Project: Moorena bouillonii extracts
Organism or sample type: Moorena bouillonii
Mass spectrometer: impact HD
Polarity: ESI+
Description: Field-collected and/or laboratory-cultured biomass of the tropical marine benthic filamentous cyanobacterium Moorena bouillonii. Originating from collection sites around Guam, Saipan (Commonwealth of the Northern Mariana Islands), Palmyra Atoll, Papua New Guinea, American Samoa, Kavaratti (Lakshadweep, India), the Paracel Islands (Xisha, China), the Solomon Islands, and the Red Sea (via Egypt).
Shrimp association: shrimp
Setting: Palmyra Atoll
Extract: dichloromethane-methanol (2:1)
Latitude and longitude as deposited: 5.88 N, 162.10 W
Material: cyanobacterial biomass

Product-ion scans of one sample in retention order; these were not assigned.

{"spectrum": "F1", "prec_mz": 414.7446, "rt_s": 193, "peaks": [[100.0831, 100], [104.0420, 48], [121.0384, 30], [126.9956, 13], [137.1079, 39], [150.0680, 10], [154.0457, 10], [182.0434, 74], [182.0972, 12], [258.1921, 22], [331.1377, 53], [332.1412, 11], [359.1337, 38], [385.2983, 11]]}

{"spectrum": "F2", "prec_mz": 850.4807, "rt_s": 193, "peaks": [[399.1295, 1], [412.1593, 1], [444.1895, 1], [466.1733, 2], [484.1843, 5], [485.1873, 1], [593.2767, 10], [594.2800, 3], [595.2784, 1], [611.2885, 3], [612.2916, 1], [696.3433, 4], [697.3450, 1], [850.4805, 100]]}

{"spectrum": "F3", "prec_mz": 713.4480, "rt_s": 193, "peaks": [[210.1313, 5], [211.1352, 1], [222.1340, 1], [262.1292, 2], [303.1217, 1], [359.1854, 24], [360.1891, 4], [361.1956, 1], [459.2420, 27], [460.2430, 7], [461.2503, 1], [586.3462, 8], [587.3479, 3], [713.4482, 100]]}

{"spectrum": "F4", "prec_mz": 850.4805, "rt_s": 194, "peaks": [[399.1292, 1], [412.1623, 1], [444.1900, 2], [466.1723, 1], [484.1852, 5], [485.1882, 2], [593.2777, 11], [594.2802, 4], [595.2817, 1], [611.2878, 3], [612.2930, 1], [696.3432, 4], [697.3451, 2], [850.4807, 100]]}

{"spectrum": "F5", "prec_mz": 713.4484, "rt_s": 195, "peaks": [[210.1310, 4], [211.1357, 1], [262.1283, 2], [303.1204, 1], [359.1862, 24], [360.1895, 4], [361.1905, 1], [459.2425, 24], [460.2448, 7], [461.2532, 1], [586.3459, 8], [587.3504, 2], [588.3552, 1], [713.4479, 100]]}

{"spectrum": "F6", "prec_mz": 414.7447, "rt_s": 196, "peaks": [[100.0830, 100], [104.0422, 48], [121.0384, 28], [126.9952, 13], [137.1081, 38], [150.0678, 10], [182.0433, 75], [182.0980, 15], [258.1920, 21], [331.1384, 50], [332.1399, 13], [359.1342, 41], [360.1371, 9], [385.2987, 12]]}

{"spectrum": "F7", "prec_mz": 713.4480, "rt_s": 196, "peaks": [[210.1318, 4], [211.1339, 1], [262.1282, 2], [280.1021, 1], [303.1254, 1], [359.1864, 24], [360.1876, 5], [459.2425, 23], [460.2461, 6], [461.2510, 1], [586.3451, 8], [587.3525, 3], [599.3752, 1], [713.4476, 100]]}

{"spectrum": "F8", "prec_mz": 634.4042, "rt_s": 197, "peaks": [[210.1310, 5], [225.0552, 6], [248.1111, 9], [262.1270, 16], [348.1693, 12], [352.1641, 5], [362.1860, 12], [380.1971, 10], [394.2129, 9], [475.2740, 8], [507.3014, 7], [602.3768, 9], [603.3762, 4], [634.4035, 100]]}

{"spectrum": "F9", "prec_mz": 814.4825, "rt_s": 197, "peaks": [[104.0422, 31], [182.0443, 10], [258.1922, 76], [259.1953, 11], [331.1391, 15], [359.1343, 50], [360.1359, 10], [444.1902, 100], [445.1925, 30], [513.2745, 13], [557.2764, 23], [558.2819, 11], [598.3286, 10], [814.4816, 19]]}

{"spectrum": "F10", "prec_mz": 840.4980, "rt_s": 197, "peaks": [[116.0434, 16], [128.0816, 15], [156.0793, 57], [182.0979, 14], [213.1421, 28], [243.1555, 18], [270.1931, 31], [359.1339, 29], [397.2994, 100], [398.3031, 26], [444.1900, 68], [445.1931, 20], [571.2930, 42], [840.4984, 24]]}

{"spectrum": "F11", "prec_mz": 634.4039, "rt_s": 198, "peaks": [[210.1308, 5], [248.1112, 9], [262.1276, 12], [294.1543, 3], [348.1685, 10], [352.1642, 3], [362.1861, 10], [380.1981, 7], [394.2142, 9], [475.2744, 8], [476.2802, 3], [507.3014, 8], [602.3752, 10], [634.4033, 100]]}

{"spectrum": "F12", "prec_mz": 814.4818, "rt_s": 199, "peaks": [[104.0417, 24], [137.1082, 11], [182.0442, 10], [258.1916, 80], [331.1380, 11], [359.1331, 42], [360.1371, 11], [444.1896, 100], [445.1933, 30], [456.3380, 11], [495.2625, 11], [557.2780, 26], [558.2807, 12], [814.4826, 14]]}

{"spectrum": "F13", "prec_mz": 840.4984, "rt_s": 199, "peaks": [[116.0437, 16], [128.0815, 13], [156.0795, 46], [213.1425, 26], [243.1556, 15], [270.1929, 33], [359.1341, 27], [397.2991, 100], [398.3025, 26], [444.1899, 71], [445.1935, 19], [571.2935, 39], [572.2972, 15], [840.4976, 25]]}

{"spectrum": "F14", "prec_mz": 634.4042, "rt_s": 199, "peaks": [[210.1317, 4], [239.0736, 3], [248.1108, 8], [262.1281, 12], [348.1697, 8], [362.1863, 11], [380.1964, 7], [394.2130, 9], [475.2736, 9], [476.2786, 3], [507.3010, 9], [602.3772, 9], [603.3815, 4], [634.4044, 100]]}

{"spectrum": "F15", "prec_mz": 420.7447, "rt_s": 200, "peaks": [[100.0831, 100], [114.1009, 11], [116.0439, 27], [121.0377, 21], [126.9952, 11], [137.1082, 14], [154.0462, 10], [182.0436, 36], [201.1045, 12], [243.1552, 15], [270.1922, 20], [331.1375, 43], [359.1329, 22], [397.2993, 23]]}

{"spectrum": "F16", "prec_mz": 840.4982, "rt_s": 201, "peaks": [[116.0436, 17], [128.0816, 14], [156.0795, 48], [213.1425, 24], [243.1555, 18], [270.1933, 34], [359.1342, 29], [397.2996, 100], [398.3025, 25], [444.1904, 69], [445.1936, 18], [571.2941, 39], [572.2972, 14], [840.4976, 23]]}

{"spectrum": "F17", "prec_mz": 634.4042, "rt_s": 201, "peaks": [[210.1316, 4], [239.0739, 3], [248.1113, 8], [262.1279, 14], [294.1564, 4], [348.1699, 6], [352.1633, 4], [362.1856, 16], [380.1980, 6], [394.2137, 11], [475.2745, 9], [507.3025, 7], [602.3762, 10], [634.4039, 100]]}

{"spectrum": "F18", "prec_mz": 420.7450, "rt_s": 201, "peaks": [[100.0830, 100], [116.0436, 30], [121.0380, 18], [126.9958, 8], [137.1079, 20], [182.0433, 38], [201.1064, 10], [243.1562, 15], [270.1927, 21], [331.1375, 28], [355.2508, 11], [359.1344, 17], [360.1371, 8], [397.3002, 20]]}

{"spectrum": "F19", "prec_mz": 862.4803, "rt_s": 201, "peaks": [[359.1342, 1], [412.1587, 2], [444.1890, 1], [484.1814, 1], [537.2457, 1], [593.2778, 6], [594.2806, 3], [595.2902, 1], [639.4065, 1], [708.3407, 7], [709.3457, 3], [710.3430, 1], [862.4806, 100]]}

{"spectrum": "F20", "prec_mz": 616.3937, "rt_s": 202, "peaks": [[109.0731, 11], [196.1143, 9], [197.1167, 8], [210.1318, 18], [211.1343, 8], [262.1277, 27], [263.1312, 6], [362.1859, 54], [363.1882, 13], [489.2896, 19], [490.2925, 6], [540.0034, 13], [558.0151, 4], [616.3928, 100]]}

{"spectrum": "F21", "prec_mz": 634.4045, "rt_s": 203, "peaks": [[210.1314, 7], [248.1111, 8], [262.1273, 14], [348.1680, 7], [352.1643, 5], [362.1858, 13], [363.1917, 3], [380.1981, 5], [394.2130, 10], [475.2758, 7], [507.3002, 7], [602.3770, 10], [603.3782, 5], [634.4034, 100]]}

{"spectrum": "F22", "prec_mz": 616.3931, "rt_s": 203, "peaks": [[109.0735, 4], [196.1137, 5], [197.1171, 3], [210.1310, 12], [211.1348, 6], [262.1275, 32], [263.1309, 6], [362.1851, 56], [363.1877, 12], [489.2899, 19], [490.2937, 5], [540.0034, 7], [558.0136, 2], [616.3923, 100]]}

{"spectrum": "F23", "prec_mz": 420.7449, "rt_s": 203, "peaks": [[100.0830, 100], [114.0997, 13], [116.0433, 26], [121.0379, 23], [137.1078, 23], [182.0433, 44], [201.1048, 10], [243.1543, 15], [270.1924, 17], [331.1383, 40], [355.2484, 8], [359.1342, 23], [397.2992, 23], [398.3018, 7]]}

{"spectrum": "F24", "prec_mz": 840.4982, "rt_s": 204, "peaks": [[116.0436, 18], [128.0815, 14], [156.0793, 51], [213.1422, 26], [243.1554, 17], [270.1932, 35], [359.1342, 30], [397.2991, 100], [398.3026, 27], [444.1898, 69], [445.1935, 18], [571.2933, 40], [572.2969, 15], [840.4968, 22]]}

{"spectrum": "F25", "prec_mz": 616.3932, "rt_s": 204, "peaks": [[196.1140, 2], [210.1312, 6], [211.1336, 2], [232.1148, 2], [262.1275, 30], [263.1307, 5], [362.1855, 53], [363.1891, 12], [377.2344, 2], [489.2897, 17], [490.2940, 5], [502.3213, 1], [540.0051, 2], [616.3928, 100]]}

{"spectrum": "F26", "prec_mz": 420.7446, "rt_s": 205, "peaks": [[100.0831, 100], [114.1010, 19], [116.0434, 45], [121.0389, 21], [126.9956, 9], [137.1071, 18], [182.0435, 46], [201.1050, 9], [243.1574, 19], [270.1922, 16], [331.1375, 33], [355.2505, 11], [359.1335, 21], [397.2992, 25]]}

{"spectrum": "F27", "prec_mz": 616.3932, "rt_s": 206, "peaks": [[210.1316, 6], [232.1148, 2], [262.1276, 36], [263.1306, 5], [362.1858, 65], [363.1891, 15], [364.1921, 2], [377.2336, 2], [489.2901, 18], [490.2938, 6], [502.3203, 2], [616.3926, 100]]}

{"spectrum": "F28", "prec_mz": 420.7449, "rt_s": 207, "peaks": [[100.0833, 100], [102.0274, 9], [114.0998, 19], [116.0424, 20], [121.0388, 17], [126.9962, 14], [133.0597, 10], [137.1074, 11], [182.0427, 46], [243.1548, 9], [270.1912, 21], [331.1364, 31], [359.1327, 18], [397.2985, 22]]}

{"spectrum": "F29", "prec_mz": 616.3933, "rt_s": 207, "peaks": [[210.1312, 5], [232.1147, 2], [262.1277, 32], [263.1310, 5], [362.1855, 58], [363.1890, 13], [364.1914, 1], [377.2331, 2], [489.2899, 18], [490.2927, 5], [502.3224, 1], [616.3928, 100]]}

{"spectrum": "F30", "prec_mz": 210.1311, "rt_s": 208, "peaks": [[69.0022, 3], [98.0658, 8], [100.0828, 12], [122.0708, 5], [138.0667, 35], [139.0686, 4], [166.0651, 100], [167.0679, 8], [180.0808, 8], [210.1287, 17]]}

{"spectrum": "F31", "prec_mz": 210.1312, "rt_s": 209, "peaks": [[68.9993, 3], [69.0349, 2], [97.0363, 2], [98.0670, 4], [100.0828, 12], [122.0710, 5], [138.0667, 32], [152.0853, 4], [166.0655, 100], [167.0672, 8], [180.0815, 8], [195.1090, 2], [210.1320, 12]]}

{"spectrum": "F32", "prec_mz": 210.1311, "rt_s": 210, "peaks": [[68.9995, 7], [98.0668, 3], [100.0827, 13], [108.0510, 2], [122.0700, 6], [138.0676, 32], [152.0843, 4], [166.0646, 100], [167.0688, 4], [180.0816, 6], [181.0869, 2], [210.1304, 12]]}

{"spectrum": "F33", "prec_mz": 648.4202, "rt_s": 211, "peaks": [[210.1316, 7], [262.1277, 20], [263.1306, 3], [294.1560, 6], [362.1852, 18], [363.1902, 4], [394.2136, 19], [395.2162, 4], [489.2895, 9], [521.3163, 9], [522.3225, 3], [616.3920, 7], [617.3941, 3], [648.4196, 100]]}

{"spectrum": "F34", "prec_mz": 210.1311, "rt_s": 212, "peaks": [[68.9999, 6], [98.0673, 4], [100.0831, 13], [122.0708, 8], [138.0669, 31], [166.0646, 100], [167.0675, 7], [180.0810, 8], [210.1315, 13]]}

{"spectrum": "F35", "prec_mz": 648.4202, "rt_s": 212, "peaks": [[210.1313, 7], [262.1280, 21], [263.1306, 3], [294.1564, 6], [362.1860, 19], [363.1890, 4], [394.2132, 19], [395.2166, 5], [489.2904, 7], [521.3170, 8], [522.3190, 3], [616.3931, 6], [617.3962, 3], [648.4202, 100]]}

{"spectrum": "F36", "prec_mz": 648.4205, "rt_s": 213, "peaks": [[210.1318, 6], [262.1278, 21], [263.1311, 3], [294.1560, 5], [362.1855, 20], [363.1893, 4], [366.1809, 3], [394.2130, 20], [395.2166, 4], [489.2911, 8], [521.3177, 9], [522.3211, 3], [616.3923, 7], [648.4200, 100]]}

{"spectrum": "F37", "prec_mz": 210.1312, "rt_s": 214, "peaks": [[69.0004, 4], [98.0665, 7], [100.0837, 7], [122.0703, 5], [138.0670, 20], [166.0650, 100], [167.0682, 7], [180.0835, 6], [210.1320, 12]]}

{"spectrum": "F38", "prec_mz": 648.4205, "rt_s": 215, "peaks": [[210.1314, 7], [262.1278, 22], [263.1311, 4], [294.1554, 7], [362.1857, 19], [363.1900, 4], [394.2128, 19], [395.2170, 4], [489.2905, 9], [521.3183, 9], [522.3194, 3], [616.3920, 7], [617.3967, 3], [648.4199, 100]]}

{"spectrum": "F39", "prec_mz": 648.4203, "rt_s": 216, "peaks": [[210.1312, 7], [262.1277, 23], [263.1305, 3], [294.1559, 6], [362.1859, 19], [363.1898, 3], [394.2133, 18], [395.2166, 4], [489.2903, 8], [521.3168, 9], [522.3217, 3], [616.3935, 7], [617.3978, 3], [648.4202, 100]]}

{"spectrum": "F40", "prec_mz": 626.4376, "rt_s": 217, "peaks": [[100.0832, 2], [210.1315, 100], [211.1347, 14], [623.0321, 12], [624.0335, 3]]}

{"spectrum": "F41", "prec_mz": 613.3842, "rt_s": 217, "peaks": [[210.1314, 16], [232.1152, 3], [262.1277, 66], [263.1312, 7], [362.1859, 100], [363.1894, 14], [377.2338, 4], [489.2903, 51], [490.2934, 10], [502.3222, 3], [613.3842, 3]]}

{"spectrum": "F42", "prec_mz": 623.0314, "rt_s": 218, "peaks": [[100.0829, 2], [210.1313, 100], [211.1344, 9], [331.9444, 3], [393.9625, 5], [413.9703, 3], [415.9669, 3], [455.9825, 5], [475.9897, 6], [477.9851, 10], [540.0038, 25], [541.0056, 3], [558.0141, 8], [623.0314, 31]]}

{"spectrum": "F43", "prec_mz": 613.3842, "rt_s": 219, "peaks": [[210.1313, 16], [232.1151, 3], [262.1278, 65], [263.1311, 7], [362.1859, 100], [363.1894, 14], [377.2330, 4], [489.2902, 50], [490.2936, 10], [502.3228, 3], [613.3856, 2]]}

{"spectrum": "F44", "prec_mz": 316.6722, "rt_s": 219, "peaks": [[100.0831, 58], [116.0436, 9], [166.0644, 13], [210.1314, 81], [211.1335, 10], [214.0575, 9], [234.1017, 16], [252.1130, 56], [270.1256, 39], [278.0927, 38], [296.1041, 100], [297.1088, 12], [302.1141, 12], [314.1183, 11]]}

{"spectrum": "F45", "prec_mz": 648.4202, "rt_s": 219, "peaks": [[210.1313, 8], [239.0741, 3], [262.1276, 26], [263.1306, 4], [294.1560, 6], [362.1855, 25], [363.1895, 5], [394.2134, 22], [395.2167, 4], [489.2903, 10], [521.3179, 10], [616.3930, 9], [617.3966, 3], [648.4200, 100]]}

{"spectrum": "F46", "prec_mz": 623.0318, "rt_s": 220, "peaks": [[100.0832, 2], [210.1312, 100], [211.1346, 9], [393.9642, 4], [413.9711, 2], [415.9667, 2], [455.9834, 3], [475.9897, 3], [477.9855, 6], [540.0040, 17], [558.0150, 5], [623.0316, 21]]}

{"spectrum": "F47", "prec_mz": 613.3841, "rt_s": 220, "peaks": [[210.1311, 15], [232.1155, 3], [262.1276, 66], [263.1306, 7], [362.1858, 100], [363.1891, 14], [377.2335, 4], [489.2904, 51], [490.2931, 10], [502.3207, 3]]}

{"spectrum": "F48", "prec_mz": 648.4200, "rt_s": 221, "peaks": [[210.1316, 8], [262.1277, 26], [263.1314, 4], [294.1558, 6], [362.1858, 26], [363.1891, 5], [366.1808, 4], [394.2132, 22], [395.2170, 5], [489.2903, 11], [521.3174, 10], [616.3932, 9], [617.3961, 4], [648.4200, 100]]}

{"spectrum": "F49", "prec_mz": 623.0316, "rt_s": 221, "peaks": [[210.1313, 100], [211.1347, 9], [393.9641, 2], [475.9901, 2], [477.9857, 4], [540.0042, 10], [558.0143, 3], [623.0317, 12]]}

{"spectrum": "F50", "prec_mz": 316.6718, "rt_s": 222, "peaks": [[100.0816, 56], [182.1340, 10], [199.0474, 13], [210.1308, 62], [220.0699, 11], [234.1010, 11], [252.1131, 47], [270.1257, 37], [271.1332, 12], [278.0944, 46], [284.1093, 11], [288.0962, 10], [296.1043, 100], [314.1147, 14]]}

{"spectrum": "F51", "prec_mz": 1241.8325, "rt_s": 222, "peaks": [[616.3929, 42], [617.3973, 15], [618.4002, 4], [648.4201, 100], [649.4246, 39], [650.4282, 9]]}

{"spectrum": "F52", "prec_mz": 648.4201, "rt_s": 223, "peaks": [[210.1315, 9], [262.1276, 28], [263.1309, 4], [294.1556, 6], [362.1857, 28], [363.1896, 6], [366.1811, 4], [394.2132, 23], [395.2170, 5], [489.2900, 11], [521.3171, 10], [616.3932, 9], [617.3960, 4], [648.4199, 100]]}

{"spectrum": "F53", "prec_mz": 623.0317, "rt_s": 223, "peaks": [[210.1313, 100], [211.1346, 9], [477.9858, 3], [540.0043, 9], [558.0152, 3], [623.0318, 10]]}

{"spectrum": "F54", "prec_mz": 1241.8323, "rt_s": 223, "peaks": [[616.3931, 38], [617.3976, 15], [618.3986, 3], [648.4202, 100], [649.4240, 38], [650.4269, 9]]}

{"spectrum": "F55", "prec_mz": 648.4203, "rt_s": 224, "peaks": [[210.1316, 9], [239.0740, 4], [262.1279, 28], [263.1313, 4], [294.1559, 6], [362.1861, 27], [363.1897, 6], [366.1815, 4], [394.2135, 22], [395.2172, 5], [489.2904, 11], [521.3176, 10], [616.3936, 9], [648.4201, 100]]}

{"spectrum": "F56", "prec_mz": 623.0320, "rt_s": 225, "peaks": [[100.0831, 2], [210.1314, 100], [211.1347, 8], [477.9856, 3], [540.0042, 9], [558.0159, 3], [623.0320, 12]]}

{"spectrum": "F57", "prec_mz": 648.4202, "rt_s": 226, "peaks": [[210.1314, 8], [262.1277, 28], [263.1310, 4], [294.1559, 6], [362.1860, 28], [363.1893, 6], [366.1812, 4], [394.2134, 23], [395.2168, 5], [489.2898, 11], [521.3174, 10], [616.3932, 10], [617.3971, 4], [648.4200, 100]]}

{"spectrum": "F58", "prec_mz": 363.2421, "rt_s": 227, "peaks": [[100.0826, 23], [111.0154, 5], [210.1315, 6], [278.1001, 5], [296.1063, 5], [363.2411, 100]]}

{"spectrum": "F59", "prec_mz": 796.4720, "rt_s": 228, "peaks": [[128.0815, 12], [142.0619, 26], [156.0784, 29], [168.0791, 25], [171.1270, 17], [199.1252, 74], [467.2702, 29], [495.2628, 52], [496.2729, 13], [580.3196, 16], [598.3240, 14], [648.4125, 14], [693.4068, 21], [796.4700, 100]]}

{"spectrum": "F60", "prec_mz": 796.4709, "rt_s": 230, "peaks": [[128.0813, 19], [156.0800, 24], [171.1270, 12], [199.1251, 100], [200.1278, 10], [467.2687, 17], [495.2657, 45], [496.2690, 17], [566.3015, 18], [669.3701, 11], [670.3718, 11], [693.4050, 12], [694.4038, 9], [796.4716, 62]]}

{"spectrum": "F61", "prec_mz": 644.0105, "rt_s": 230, "peaks": [[210.1311, 33], [232.1147, 7], [238.0897, 6], [239.0728, 13], [262.1274, 98], [294.1559, 22], [362.1854, 100], [363.1889, 6], [366.1801, 13], [394.2131, 79], [489.2893, 37], [493.2840, 8], [521.3177, 38], [616.3936, 38]]}

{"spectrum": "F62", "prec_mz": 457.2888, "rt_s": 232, "peaks": [[133.0750, 1], [341.1640, 1], [343.1800, 1], [348.2793, 1], [384.2591, 2], [385.2600, 1], [386.2578, 2], [387.2602, 1], [399.1293, 1], [400.2700, 1], [425.2592, 4], [455.3037, 1], [457.2878, 100]]}

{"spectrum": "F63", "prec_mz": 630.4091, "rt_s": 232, "peaks": [[210.1314, 18], [211.1344, 12], [224.1473, 4], [246.1299, 2], [262.1275, 28], [263.1330, 5], [276.1464, 3], [362.1851, 3], [376.2019, 48], [377.2059, 9], [489.2886, 1], [503.3069, 16], [504.3067, 4], [630.4091, 100]]}

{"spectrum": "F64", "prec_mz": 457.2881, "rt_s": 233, "peaks": [[211.1927, 1], [341.1737, 2], [343.1754, 1], [348.2780, 1], [384.2588, 3], [385.2635, 1], [386.2566, 3], [387.2560, 1], [388.2613, 1], [398.2704, 1], [400.2720, 2], [425.2596, 2], [426.2605, 1], [457.2878, 100]]}

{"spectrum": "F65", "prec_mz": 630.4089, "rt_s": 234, "peaks": [[100.0826, 2], [210.1317, 5], [211.1344, 3], [224.1486, 5], [262.1271, 36], [263.1304, 6], [276.1436, 2], [362.1869, 5], [376.2018, 52], [377.2057, 11], [489.2937, 2], [503.3078, 16], [504.3064, 4], [630.4085, 100]]}

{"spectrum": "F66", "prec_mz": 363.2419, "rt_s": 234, "peaks": [[95.0180, 6], [284.2796, 6], [299.1180, 6], [301.1348, 12], [319.1442, 17], [335.1841, 7], [363.2420, 100]]}

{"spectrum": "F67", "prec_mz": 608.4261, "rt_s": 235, "peaks": [[100.0833, 2], [166.0661, 3], [210.1312, 14], [211.1351, 2], [224.1482, 100], [225.1513, 15]]}

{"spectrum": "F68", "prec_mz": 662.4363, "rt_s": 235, "peaks": [[210.1311, 8], [253.0903, 4], [262.1278, 24], [263.1306, 3], [308.1727, 5], [362.1860, 19], [363.1891, 4], [380.1971, 3], [408.2291, 21], [409.2338, 4], [489.2901, 7], [535.3335, 11], [616.3939, 6], [662.4361, 100]]}

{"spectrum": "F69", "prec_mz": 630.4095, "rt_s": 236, "peaks": [[100.0828, 2], [210.1322, 1], [224.1483, 5], [246.1314, 2], [262.1275, 33], [263.1313, 4], [276.1447, 2], [362.1854, 4], [376.2017, 47], [377.2049, 12], [391.2499, 2], [503.3062, 16], [504.3085, 4], [630.4090, 100]]}

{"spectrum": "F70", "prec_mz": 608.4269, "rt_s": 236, "peaks": [[100.0831, 4], [166.0645, 4], [195.1052, 2], [210.1315, 14], [224.1480, 100], [225.1510, 16], [240.1452, 3]]}

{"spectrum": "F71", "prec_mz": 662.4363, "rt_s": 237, "peaks": [[210.1316, 8], [253.0903, 4], [262.1276, 25], [263.1315, 4], [308.1715, 5], [362.1858, 21], [363.1904, 4], [380.1971, 4], [408.2297, 22], [409.2326, 5], [489.2901, 7], [535.3322, 9], [616.3950, 6], [662.4357, 100]]}

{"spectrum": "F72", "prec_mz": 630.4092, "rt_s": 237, "peaks": [[100.0826, 1], [210.1310, 1], [224.1470, 5], [246.1314, 2], [262.1271, 36], [263.1305, 5], [276.1441, 2], [362.1857, 3], [376.2018, 50], [377.2041, 12], [391.2511, 2], [503.3070, 15], [504.3087, 5], [630.4088, 100]]}

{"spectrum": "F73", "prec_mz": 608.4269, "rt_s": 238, "peaks": [[100.0831, 3], [166.0642, 3], [195.1065, 3], [210.1316, 13], [224.1479, 100], [225.1514, 15], [240.1424, 2]]}

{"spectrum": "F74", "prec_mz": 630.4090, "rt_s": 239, "peaks": [[100.0826, 2], [210.1321, 2], [224.1486, 6], [246.1313, 3], [262.1279, 40], [263.1316, 5], [276.1434, 2], [362.1855, 4], [376.2017, 61], [377.2051, 13], [391.2508, 2], [503.3061, 18], [504.3087, 6], [630.4083, 100]]}

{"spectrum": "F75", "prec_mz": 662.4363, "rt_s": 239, "peaks": [[210.1307, 6], [253.0904, 3], [262.1277, 21], [263.1310, 3], [308.1741, 4], [362.1851, 15], [363.1888, 3], [380.1982, 3], [408.2290, 17], [409.2324, 4], [489.2900, 7], [535.3333, 9], [616.3932, 5], [662.4353, 100]]}

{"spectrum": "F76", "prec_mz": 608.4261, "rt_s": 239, "peaks": [[100.0829, 3], [166.0655, 3], [210.1312, 12], [224.1479, 100], [225.1513, 16]]}

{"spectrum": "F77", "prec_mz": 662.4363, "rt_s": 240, "peaks": [[210.1316, 7], [253.0909, 4], [262.1281, 23], [263.1316, 3], [308.1717, 6], [362.1852, 20], [363.1880, 3], [380.1984, 4], [408.2302, 23], [409.2334, 6], [489.2902, 8], [535.3322, 9], [616.3950, 7], [662.4352, 100]]}

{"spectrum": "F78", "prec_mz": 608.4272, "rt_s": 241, "peaks": [[100.0831, 3], [166.0654, 4], [210.1310, 14], [224.1482, 100], [225.1516, 15]]}

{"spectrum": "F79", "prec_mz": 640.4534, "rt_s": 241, "peaks": [[100.0831, 4], [210.1313, 100], [211.1341, 14], [224.1484, 13], [340.2041, 4]]}

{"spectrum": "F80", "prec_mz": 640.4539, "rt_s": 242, "peaks": [[210.1313, 100], [211.1351, 14], [224.1481, 19], [340.2035, 3]]}

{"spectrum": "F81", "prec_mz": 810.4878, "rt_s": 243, "peaks": [[128.0810, 22], [156.0793, 71], [182.0973, 38], [213.1426, 31], [467.2693, 18], [495.2643, 46], [496.2655, 14], [580.3199, 38], [581.3272, 18], [598.3282, 14], [683.3846, 29], [707.4244, 17], [725.4348, 14], [810.4860, 100]]}

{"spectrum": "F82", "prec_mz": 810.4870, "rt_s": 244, "peaks": [[128.0815, 28], [156.0793, 72], [182.0975, 43], [213.1421, 23], [467.2674, 25], [495.2652, 63], [496.2678, 21], [580.3192, 40], [581.3221, 18], [598.3329, 18], [683.3854, 28], [684.3865, 14], [707.4232, 14], [810.4869, 100]]}

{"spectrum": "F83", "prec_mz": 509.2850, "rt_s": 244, "peaks": [[135.0949, 7], [219.1971, 7], [237.2048, 5], [436.2574, 10], [437.2467, 6], [507.2660, 12], [509.2829, 100]]}

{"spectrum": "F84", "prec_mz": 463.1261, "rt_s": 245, "peaks": [[149.0220, 8], [167.0371, 7], [207.0167, 14], [223.0479, 52], [224.0469, 5], [225.0267, 65], [226.0267, 14], [227.0245, 12], [266.9864, 7], [281.0393, 23], [283.0183, 11], [284.9986, 7], [299.0499, 100], [300.0503, 23]]}

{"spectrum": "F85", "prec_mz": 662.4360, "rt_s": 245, "peaks": [[210.1319, 6], [253.0900, 5], [262.1280, 24], [263.1310, 3], [308.1733, 5], [362.1859, 18], [363.1883, 4], [380.1977, 5], [408.2298, 19], [409.2333, 4], [489.2906, 7], [535.3334, 8], [616.3934, 7], [662.4361, 100]]}

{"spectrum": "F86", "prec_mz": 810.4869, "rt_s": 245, "peaks": [[128.0815, 20], [156.0796, 69], [182.0975, 36], [213.1425, 28], [355.1564, 14], [467.2683, 22], [495.2643, 53], [496.2673, 19], [580.3194, 40], [581.3227, 13], [598.3303, 13], [683.3828, 28], [707.4230, 17], [810.4871, 100]]}

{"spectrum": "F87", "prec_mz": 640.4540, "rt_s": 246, "peaks": [[100.0834, 2], [210.1311, 100], [211.1346, 14], [224.1480, 11], [340.2022, 3]]}

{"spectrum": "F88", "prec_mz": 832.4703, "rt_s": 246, "peaks": [[495.2628, 2], [535.2545, 3], [548.2899, 3], [580.3254, 2], [602.3044, 2], [620.3143, 9], [621.3161, 3], [673.3840, 1], [729.4044, 18], [730.4068, 8], [731.4080, 3], [747.4163, 3], [748.4199, 1], [832.4688, 100]]}

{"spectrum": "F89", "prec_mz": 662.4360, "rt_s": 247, "peaks": [[210.1313, 7], [253.0900, 5], [262.1277, 23], [263.1308, 3], [308.1723, 5], [362.1857, 19], [363.1890, 4], [380.1971, 5], [408.2294, 19], [409.2327, 4], [489.2899, 8], [535.3331, 9], [616.3932, 8], [662.4359, 100]]}

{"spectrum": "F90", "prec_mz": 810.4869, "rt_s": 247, "peaks": [[128.0815, 23], [156.0795, 77], [182.0978, 45], [213.1424, 28], [355.1555, 14], [467.2679, 23], [495.2645, 62], [496.2675, 20], [580.3200, 44], [581.3231, 15], [683.3857, 27], [684.3868, 16], [707.4211, 17], [810.4872, 100]]}

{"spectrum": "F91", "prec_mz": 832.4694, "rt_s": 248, "peaks": [[495.2651, 2], [535.2618, 3], [548.2899, 3], [580.3170, 2], [602.3025, 3], [620.3127, 9], [621.3169, 4], [707.4230, 1], [729.4056, 18], [730.4066, 8], [731.4058, 3], [747.4152, 3], [748.4236, 1], [832.4685, 100]]}
